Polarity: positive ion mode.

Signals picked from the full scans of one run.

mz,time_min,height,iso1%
241.893,11.47,1.6e1,-
159.970,11.48,7.5e0,-
114.980,11.48,3.0e0,-
184.990,11.48,2.2e1,-
112.970,11.48,8.1e0,-
144.987,11.48,6.5e0,-
229.052,11.48,5.1e0,-
110.522,11.49,7.1e0,-
140.953,11.49,5.6e0,-
100.958,11.49,3.0e0,-
153.956,11.49,2.0e0,-
100.015,11.50,1.3e1,-
113.015,11.52,1.2e1,-
109.019,11.52,2.0e0,-
153.983,11.53,8.5e0,-
144.987,11.53,6.5e0,-
101.013,11.53,6.1e0,-
632.211,11.53,6.1e0,-
102.136,11.53,5.1e0,-
102.031,11.53,4.1e0,-
112.122,11.53,3.0e0,-
102.507,11.53,2.0e0,-
130.971,11.53,2.3e1,-
112.518,11.53,1.8e1,-
563.204,11.53,6.1e0,-
171.153,11.53,4.1e0,-
355.290,11.53,3.0e0,-
508.271,11.54,5.1e0,-
100.965,11.54,4.1e0,-
505.266,11.55,1.5e1,-
633.216,11.55,7.1e0,-
522.066,11.55,2.0e0,-
111.984,11.56,1.1e1,-
186.960,11.57,3.3e1,-
580.310,11.57,7.1e0,-
111.524,11.58,2.4e1,-
178.997,11.58,3.0e0,-
479.306,11.59,2.6e1,-
117.961,11.59,1.1e1,-
287.630,11.59,7.1e0,-
100.015,11.59,9.1e0,-
112.962,11.60,1.2e1,-
147.945,11.60,4.1e0,-
128.957,11.61,2.5e1,-
113.017,11.61,2.0e1,-
336.275,11.61,1.1e1,-
144.986,11.61,1.1e1,-
165.989,11.61,9.1e0,-
284.907,11.61,6.1e0,-
488.262,11.62,1.6e1,-
114.970,11.62,7.0e0,-
110.523,11.63,6.1e0,-
303.879,11.63,5.1e0,-
185.999,11.63,3.0e0,-
537.296,11.64,1.0e1,-
280.244,11.64,9.1e0,-
140.958,11.64,4.1e0,-
115.969,11.64,2.3e1,-
101.005,11.64,3.0e0,-
126.958,11.64,3.0e0,-
112.518,11.65,1.8e1,-
314.897,11.65,2.0e0,-
259.199,11.65,2.0e0,-
101.077,11.66,1.2e1,-
111.524,11.67,3.1e1,-
334.252,11.67,9.1e0,-
111.520,11.68,2.8e1,-
143.964,11.68,2.5e1,-
313.916,11.68,6.1e0,-
186.968,11.69,3.0e1,-
261.224,11.69,1.2e1,-
412.227,11.69,8.1e0,-
130.008,11.69,7.1e0,-
128.956,11.69,2.7e1,-
112.523,11.69,1.4e1,-
114.018,11.69,9.1e0,-
142.997,11.70,8.9e0,-
472.273,11.70,5.1e0,-
594.630,11.71,2.0e0,-
100.009,11.72,7.3e0,-
101.510,11.72,5.1e0,-
139.029,11.73,7.1e0,-
101.013,11.73,6.1e0,-
127.974,11.74,5.1e0,-
145.955,11.75,1.2e1,-
471.241,11.75,9.1e0,-
149.958,11.75,5.1e0,-
311.265,11.75,3.0e0,-
128.951,11.76,2.5e1,-
143.962,11.76,2.3e1,-
489.272,11.77,2.4e1,-
111.521,11.77,2.1e1,-
241.882,11.77,1.6e1,-
601.285,11.77,4.8e0,-
169.978,11.78,8.1e0,-
130.970,11.79,2.5e1,-
115.969,11.79,2.2e1,-
337.276,11.80,2.5e1,-
130.974,11.80,2.4e1,-
101.076,11.80,1.2e1,-
